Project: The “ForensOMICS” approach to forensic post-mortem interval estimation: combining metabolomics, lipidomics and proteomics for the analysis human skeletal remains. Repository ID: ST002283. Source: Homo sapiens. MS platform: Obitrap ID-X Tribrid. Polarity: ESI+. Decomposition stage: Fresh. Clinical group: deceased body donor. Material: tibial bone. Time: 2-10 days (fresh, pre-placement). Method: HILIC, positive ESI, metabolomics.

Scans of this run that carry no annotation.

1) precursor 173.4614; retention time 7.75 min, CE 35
strong (>30%): 53.9185 62.0636 66.0214 86.8708 97.9261

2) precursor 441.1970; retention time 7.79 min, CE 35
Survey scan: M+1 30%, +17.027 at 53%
strong (>30%): 128.0700 269.1123
medium (5-30%): 93.0154 175.0848 249.7285 263.3148 315.6604 340.1462 350.8867 362.6761 381.0505 403.2847

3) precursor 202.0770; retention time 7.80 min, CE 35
strong (>30%): 202.0769
medium (5-30%): 173.4567
weak (<5%): 53.3908 55.4481 57.5596 63.1846 81.7434 89.7563 102.0908 102.5444 134.2926 141.4642 173.2646 196.6235

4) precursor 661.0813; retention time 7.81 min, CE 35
strong (>30%): 87.0434 89.0592 111.8691 133.0855 138.9772 151.0171 227.1982 481.3194 510.8686 531.0615 583.4798

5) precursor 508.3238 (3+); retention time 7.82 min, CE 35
strong (>30%): 133.0852 133.5388 136.8224 139.3849 163.1122 168.2345 173.4576 173.4649 177.1113 178.1183 178.4092 195.2928 316.3003 431.9617 454.9205 491.4290 550.1864 587.5385 1103.0957

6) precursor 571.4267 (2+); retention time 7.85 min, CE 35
strong (>30%): 133.0851 170.3687 172.2847 173.4590 175.5385 177.1113 194.5868 203.0709 208.1757 221.1372 243.1715 340.2935 436.8761 611.2127 773.5087
medium (5-30%): 127.7911 152.3136

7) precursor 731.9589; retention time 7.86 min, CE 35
strong (>30%): 89.0598 133.0861
medium (5-30%): 176.0459 177.1120 182.1558 221.1389 283.2011 337.7187 529.8589 634.1045

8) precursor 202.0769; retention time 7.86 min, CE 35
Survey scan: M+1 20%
strong (>30%): 202.0767
medium (5-30%): 173.4623
weak (<5%): 59.4917 63.6709 64.3182 66.5870 67.8513 83.6303 104.2717 132.7989 137.2012 137.4501 153.3124 173.3750

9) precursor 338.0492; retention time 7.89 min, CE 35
strong (>30%): 173.4590
medium (5-30%): 71.8158 86.1946 92.3352 95.7749 131.3190 198.1286 283.8147 292.1265

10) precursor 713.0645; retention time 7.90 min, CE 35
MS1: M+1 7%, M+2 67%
strong (>30%): 177.0439 179.0410 283.0511 285.0481 287.0450 338.0517
medium (5-30%): 88.0637 89.0596 181.0374 232.0438 289.0412 336.0534 340.0486
weak (<5%): 118.9665 203.0061 270.7493 646.3859

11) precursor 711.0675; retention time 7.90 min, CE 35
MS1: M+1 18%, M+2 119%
strong (>30%): 177.0440 179.0411 283.0510 285.0481 338.0514
medium (5-30%): 88.0636 232.0437 287.0452 336.0544 340.0488
weak (<5%): 666.5348

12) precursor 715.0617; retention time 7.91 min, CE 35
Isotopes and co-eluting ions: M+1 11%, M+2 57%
strong (>30%): 177.0441 179.0410 285.0482 287.0453 340.0488
medium (5-30%): 181.0382 232.0444 283.0510 289.0419 338.0519 340.0242 342.0458 369.2029 395.0489 557.5893
weak (<5%): 92.9180 94.9530 155.1131 215.2220 215.7604 225.8658 414.8121

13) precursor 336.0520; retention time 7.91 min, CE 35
strong (>30%): 173.4603
medium (5-30%): 109.3729 128.1307 151.6835 172.7819 180.6734 193.6956 230.5384

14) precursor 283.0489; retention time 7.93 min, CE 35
strong (>30%): 89.0592 135.1750 176.1204 278.8067

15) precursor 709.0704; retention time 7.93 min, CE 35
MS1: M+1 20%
strong (>30%): 177.0440 283.0510 285.0481
medium (5-30%): 179.0410 336.0543 338.0515
weak (<5%): 88.0637 230.0466 232.0440 391.0554

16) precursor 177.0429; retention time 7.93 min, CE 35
strong (>30%): 97.9665 112.0230 130.0444 136.0337 137.0383 153.9362

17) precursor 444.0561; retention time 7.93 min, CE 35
strong (>30%): 71.0368 75.0716 88.0631 112.9927 176.1733 177.0426 179.0397 233.9104

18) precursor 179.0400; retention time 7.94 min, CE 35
strong (>30%): 73.0281 100.1258 118.0425 135.0134 176.7812

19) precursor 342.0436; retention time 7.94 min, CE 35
strong (>30%): 74.0840 95.0621 155.0224 177.1386 291.3085 321.8754

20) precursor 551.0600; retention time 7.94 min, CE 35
strong (>30%): 177.0426 179.0398 283.0490 285.0459 287.0424 338.0490
medium (5-30%): 88.0632 89.0591 108.8519 127.8708 131.8745 159.8555 159.8944 209.9164 309.3499 340.0451

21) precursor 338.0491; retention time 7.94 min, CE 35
strong (>30%): 136.0985 207.7953 244.2559 312.2084

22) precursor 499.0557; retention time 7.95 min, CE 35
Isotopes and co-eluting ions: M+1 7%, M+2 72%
strong (>30%): 177.0427 179.0397
medium (5-30%): 71.0367 88.0632 130.9322 153.9905 177.1534 181.0369 192.8916 283.0483 285.0462 287.0432 351.9417 367.1064 454.3644

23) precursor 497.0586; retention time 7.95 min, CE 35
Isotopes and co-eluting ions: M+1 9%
strong (>30%): 88.0632 177.0428 179.0397 285.0466
medium (5-30%): 69.9832 71.0366 114.8583 121.0624 156.9796 163.9423 215.9526 237.0341 283.0493 339.8399 391.2487 492.4698 493.3659

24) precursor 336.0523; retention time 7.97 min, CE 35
strong (>30%): 92.0662 198.9604 237.0739 241.2552 257.2475

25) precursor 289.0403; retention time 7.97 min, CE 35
strong (>30%): 57.0696 64.9825 99.0960 121.9323 171.1372 237.8282 272.0775

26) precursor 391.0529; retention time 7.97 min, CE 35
strong (>30%): 67.9447 71.0366 88.0632 149.0223 168.0511 255.9456 262.7241

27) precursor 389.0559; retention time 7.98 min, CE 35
strong (>30%): 70.9141 78.8877 139.0057 205.1819

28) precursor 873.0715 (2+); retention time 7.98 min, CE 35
strong (>30%): 147.3399 147.3477 147.3559 147.3645 147.3718 156.2301 156.9600 167.7761 172.1578 173.4636 226.6257 276.2305 276.8658 338.0486 340.5135 364.5508 445.0546 499.0533 527.7073 741.7478 849.7987 1151.5417

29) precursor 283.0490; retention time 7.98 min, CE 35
strong (>30%): 89.0593 117.0293 144.9519 236.2240

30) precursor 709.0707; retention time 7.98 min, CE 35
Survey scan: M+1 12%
strong (>30%): 177.0439 283.0509 285.0481
medium (5-30%): 179.0412 230.0475 336.0545 338.0513

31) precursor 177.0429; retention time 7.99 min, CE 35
strong (>30%): 60.9199 73.0373 94.9001 153.9368

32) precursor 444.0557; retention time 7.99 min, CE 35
strong (>30%): 71.0365 88.0632 177.0430 266.2166 316.2904

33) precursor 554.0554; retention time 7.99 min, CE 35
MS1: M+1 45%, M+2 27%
strong (>30%): 98.9287 167.0659 220.9225 303.2154

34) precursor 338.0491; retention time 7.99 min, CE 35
strong (>30%): 173.4635
medium (5-30%): 61.9832 64.2495 66.8291 88.2710 92.4506 103.6209 110.5751 119.4096 124.1024 127.6008 173.4544 278.1679

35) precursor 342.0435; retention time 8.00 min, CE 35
strong (>30%): 76.9320 93.0523 106.9232 119.0622 122.0667 130.0518 239.9509 299.9048

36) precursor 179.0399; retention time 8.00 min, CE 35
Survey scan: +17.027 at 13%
strong (>30%): 73.0281 78.0079 105.9943 136.0207 157.8593

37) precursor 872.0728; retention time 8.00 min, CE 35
strong (>30%): 231.8779 233.8740 357.9708 384.3323 391.0536 611.9678 823.0899

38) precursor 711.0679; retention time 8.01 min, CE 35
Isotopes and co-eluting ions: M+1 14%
strong (>30%): 177.0440 283.0509 285.0483 338.0519
medium (5-30%): 87.0441 89.0598 104.9571 123.9183 133.0861 160.0628 177.1126 179.0409 287.0454 336.0530 340.0471 344.8212 378.9992 422.5015 440.0950 462.9365 511.7353 530.3390 576.5577

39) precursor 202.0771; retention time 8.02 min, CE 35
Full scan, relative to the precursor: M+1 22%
strong (>30%): 202.0768
medium (5-30%): 173.4556 173.4652
weak (<5%): 88.2737 191.8834

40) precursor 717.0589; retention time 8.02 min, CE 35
strong (>30%): 179.0399 285.0484 287.0449 289.0425 340.0487
medium (5-30%): 170.7902 283.0507 342.0449 354.9080
